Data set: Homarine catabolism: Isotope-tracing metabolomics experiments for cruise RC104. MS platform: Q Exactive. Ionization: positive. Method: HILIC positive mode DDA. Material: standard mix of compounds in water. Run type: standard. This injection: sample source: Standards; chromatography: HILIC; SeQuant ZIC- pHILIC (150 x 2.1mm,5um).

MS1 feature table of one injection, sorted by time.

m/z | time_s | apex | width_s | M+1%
73.065 | 1183 | 7.1e3 | 48 | -
252.144 | 1183 | 5.8e3 | 18 | -
297.960 | 1184 | 1.4e4 | 154 | -
136.946 | 1184 | 8.5e3 | 27 | -
333.931 | 1184 | 7.8e3 | 26 | -
178.903 | 1184 | 7.8e3 | 58 | -
142.004 | 1185 | 9.8e3 | 44 | -
186.185 | 1185 | 8.6e3 | 96 | -
197.128 | 1185 | 7.5e3 | 19 | -
222.112 | 1185 | 6.0e3 | 8 | -
172.152 | 1187 | 9.2e3 | 148 | -
414.980 | 1187 | 7.4e3 | 31 | -
318.987 | 1188 | 8.3e3 | 65 | -
236.893 | 1188 | 7.0e3 | 30 | -
434.930 | 1188 | 6.8e3 | 13 | -
196.967 | 1188 | 6.5e3 | 29 | -
139.029 | 1188 | 6.5e3 | 16 | -
173.017 | 1188 | 6.5e3 | 35 | -
112.088 | 1188 | 6.5e3 | 24 | -
142.004 | 1190 | 1.0e4 | 47 | -
229.950 | 1190 | 9.5e3 | 56 | -
99.041 | 1190 | 6.6e3 | 14 | -
213.924 | 1191 | 1.1e4 | 35 | -
226.159 | 1191 | 7.3e3 | 19 | -
140.017 | 1191 | 7.2e3 | 64 | -
120.033 | 1191 | 6.5e3 | 39 | -
102.536 | 1193 | 9.8e3 | 29 | -
327.944 | 1193 | 8.7e3 | 135 | -
101.079 | 1193 | 7.6e3 | 58 | -
159.016 | 1193 | 7.2e3 | 29 | -
174.124 | 1193 | 7.1e3 | 50 | -
492.324 | 1193 | 6.5e3 | 21 | -
149.060 | 1195 | 7.7e3 | 70 | -
420.332 | 1197 | 9.6e3 | 25 | -
271.008 | 1197 | 9.5e3 | 112 | -
188.923 | 1197 | 8.4e3 | 8 | -
375.943 | 1197 | 7.4e3 | 14 | -
437.996 | 1197 | 6.7e3 | 13 | -
361.919 | 1197 | 6.6e3 | 40 | -
89.060 | 1198 | 7.3e3 | 99 | -
203.007 | 1198 | 6.4e3 | 7 | -
214.936 | 1198 | 6.2e3 | 26 | -
99.092 | 1199 | 9.7e3 | 242 | -
101.035 | 1199 | 9.3e3 | 19 | -
226.936 | 1199 | 7.6e3 | 15 | -
139.029 | 1199 | 7.3e3 | 9 | -
345.942 | 1199 | 6.8e3 | 53 | -
189.160 | 1199 | 6.7e3 | 13 | -
126.066 | 1199 | 6.0e3 | 11 | -
243.008 | 1199 | 5.9e3 | 12 | -
167.107 | 1199 | 5.9e3 | 5 | -
305.936 | 1199 | 5.8e3 | 15 | -
198.009 | 1201 | 2.1e4 | 21 | -
122.970 | 1201 | 1.0e4 | 71 | -
153.051 | 1201 | 1.0e4 | 117 | -
341.938 | 1201 | 1.0e4 | 176 | -
303.959 | 1201 | 1.0e4 | 55 | -
255.962 | 1201 | 8.4e3 | 22 | -
142.123 | 1201 | 8.0e3 | 21 | -
290.269 | 1201 | 8.0e3 | 78 | -
138.027 | 1201 | 6.6e3 | 39 | -
389.905 | 1201 | 6.1e3 | 11 | -
303.953 | 1202 | 1.0e4 | 34 | -
158.154 | 1202 | 8.8e3 | 213 | -
105.070 | 1202 | 8.3e3 | 8 | -
160.012 | 1202 | 7.4e3 | 17 | -
449.910 | 1202 | 6.3e3 | 61 | -
123.112 | 1205 | 9.8e3 | 34 | -
321.901 | 1205 | 7.1e3 | 23 | -
104.107 | 1205 | 5.9e3 | 15 | -
172.116 | 1206 | 9.6e3 | 67 | -
104.908 | 1206 | 6.6e3 | 23 | -
221.017 | 1208 | 2.3e4 | 423 | -
129.102 | 1208 | 8.5e3 | 64 | -
150.027 | 1208 | 8.0e3 | 64 | -
162.128 | 1208 | 7.2e3 | 15 | -
83.086 | 1208 | 6.9e3 | 11 | -
254.919 | 1209 | 8.5e3 | 100 | -
228.232 | 1209 | 7.0e3 | 16 | -
184.029 | 1210 | 8.4e3 | 24 | -
75.094 | 1210 | 7.4e3 | 40 | -
90.111 | 1212 | 7.9e3 | 19 | -
167.013 | 1212 | 6.2e3 | 24 | -
234.185 | 1213 | 1.0e4 | 45 | -
307.956 | 1213 | 8.9e3 | 21 | -
221.987 | 1213 | 8.8e3 | 38 | -
73.078 | 1213 | 8.2e3 | 64 | -
274.274 | 1213 | 6.3e3 | 21 | -
211.108 | 1215 | 8.7e3 | 95 | -
184.075 | 1215 | 6.3e3 | 16 | -
60.064 | 1215 | 5.9e3 | 13 | -
179.010 | 1216 | 7.6e3 | 24 | -
247.017 | 1216 | 6.6e3 | 38 | -
102.067 | 1217 | 8.3e3 | 84 | -
270.011 | 1217 | 6.8e3 | 14 | -
99.971 | 1217 | 6.2e3 | 29 | -
195.983 | 1217 | 6.1e3 | 8 | -
102.055 | 1219 | 7.0e3 | 35 | -
144.102 | 1219 | 6.5e3 | 21 | -
318.987 | 1219 | 6.1e3 | 9 | -
123.112 | 1220 | 1.1e4 | 17 | -
213.924 | 1220 | 9.6e3 | 7 | -
81.521 | 1220 | 7.7e3 | 7 | -
78.956 | 1220 | 7.4e3 | 45 | -
149.117 | 1220 | 7.4e3 | 29 | -
87.056 | 1220 | 6.5e3 | 22 | -
245.969 | 1220 | 6.0e3 | 10 | -
214.254 | 1222 | 1.0e4 | 13 | -
142.005 | 1222 | 1.0e4 | 7 | -
226.936 | 1222 | 7.6e3 | 48 | -
170.925 | 1222 | 7.4e3 | 51 | -
122.071 | 1222 | 5.8e3 | 16 | -
143.030 | 1225 | 2.3e4 | 223 | -
254.919 | 1225 | 8.5e3 | 35 | -
317.953 | 1225 | 7.9e3 | 99 | -
256.976 | 1225 | 7.9e3 | 44 | -
345.942 | 1225 | 7.1e3 | 46 | -
126.066 | 1225 | 6.5e3 | 14 | -
222.112 | 1225 | 6.2e3 | 10 | -
496.917 | 1225 | 6.0e3 | 10 | -
333.931 | 1226 | 7.8e3 | 15 | -
214.109 | 1227 | 1.3e4 | 25 | -
300.965 | 1227 | 8.6e3 | 48 | -
140.017 | 1227 | 7.7e3 | 11 | -
76.076 | 1227 | 7.0e3 | 32 | -
171.138 | 1227 | 6.9e3 | 32 | -
178.123 | 1229 | 9.7e3 | 109 | -
72.078 | 1229 | 9.1e3 | 34 | -
172.958 | 1229 | 8.5e3 | 58 | -
390.939 | 1229 | 8.1e3 | 61 | -
226.159 | 1229 | 7.5e3 | 31 | -
149.060 | 1229 | 6.2e3 | 10 | -
203.006 | 1229 | 5.8e3 | 17 | -
151.096 | 1230 | 7.9e3 | 31 | -
182.966 | 1230 | 6.7e3 | 10 | -
156.945 | 1230 | 6.5e3 | 10 | -
113.115 | 1231 | 7.1e3 | 21 | -
244.191 | 1231 | 7.1e3 | 33 | -
123.049 | 1233 | 1.9e4 | 76 | -
307.956 | 1233 | 7.2e3 | 25 | -
90.111 | 1233 | 6.1e3 | 69 | -
146.037 | 1234 | 7.7e3 | 58 | -
83.056 | 1234 | 6.8e3 | 23 | -
160.012 | 1234 | 6.7e3 | 20 | -
246.021 | 1234 | 6.5e3 | 25 | -
378.955 | 1234 | 6.2e3 | 12 | -
120.033 | 1234 | 6.2e3 | 7 | -
225.984 | 1236 | 7.2e3 | 49 | -
184.029 | 1237 | 9.0e3 | 7 | -
112.088 | 1237 | 7.5e3 | 57 | -
99.988 | 1239 | 8.3e3 | 45 | -
104.107 | 1239 | 6.5e3 | 11 | -
73.065 | 1239 | 5.9e3 | 10 | -
151.131 | 1240 | 1.1e4 | 16 | -
384.403 | 1240 | 7.5e3 | 24 | -
303.959 | 1240 | 7.5e3 | 48 | -
211.952 | 1240 | 5.9e3 | 7 | -
213.925 | 1241 | 9.6e3 | 20 | -
165.051 | 1241 | 9.5e3 | 70 | -
449.911 | 1241 | 7.1e3 | 16 | -
72.049 | 1241 | 6.3e3 | 11 | -
162.045 | 1241 | 5.9e3 | 20 | -
199.169 | 1243 | 1.1e4 | 217 | -
258.929 | 1243 | 1.0e4 | 45 | -
142.005 | 1243 | 9.8e3 | 24 | -
142.123 | 1243 | 7.0e3 | 49 | -
195.983 | 1243 | 6.5e3 | 14 | -
73.078 | 1244 | 7.5e3 | 25 | -
140.017 | 1244 | 7.2e3 | 46 | -
83.086 | 1244 | 6.8e3 | 27 | -
392.287 | 1244 | 5.9e3 | 21 | -
254.965 | 1246 | 8.1e3 | 23 | -
274.274 | 1246 | 6.9e3 | 13 | -
99.041 | 1246 | 6.3e3 | 31 | -
140.126 | 1246 | 6.1e3 | 17 | -
220.990 | 1246 | 5.8e3 | 25 | -
325.960 | 1247 | 2.6e4 | 409 | -
167.107 | 1247 | 6.6e3 | 20 | -
139.029 | 1248 | 7.2e3 | 30 | -
133.097 | 1250 | 2.4e4 | 535 | -
88.089 | 1250 | 1.1e4 | 59 | -
117.102 | 1250 | 9.4e3 | 103 | -
117.139 | 1251 | 8.3e3 | 138 | -
172.152 | 1251 | 7.9e3 | 28 | -
123.112 | 1253 | 7.6e3 | 37 | -
243.007 | 1253 | 7.5e3 | 27 | -
83.536 | 1253 | 7.0e3 | 28 | -
122.970 | 1254 | 1.3e4 | 58 | -
320.109 | 1254 | 5.7e3 | 23 | -
72.078 | 1255 | 9.8e3 | 31 | -
258.987 | 1255 | 9.0e3 | 101 | -
142.996 | 1255 | 6.4e3 | 14 | -
273.960 | 1255 | 6.1e3 | 21 | -
142.005 | 1257 | 1.0e4 | 17 | -
221.987 | 1257 | 7.2e3 | 8 | -
143.030 | 1258 | 2.4e4 | 30 | -
214.070 | 1258 | 1.8e4 | 40 | -
113.100 | 1258 | 7.5e3 | 49 | -
149.117 | 1258 | 7.4e3 | 27 | -
188.942 | 1258 | 7.1e3 | 18 | -
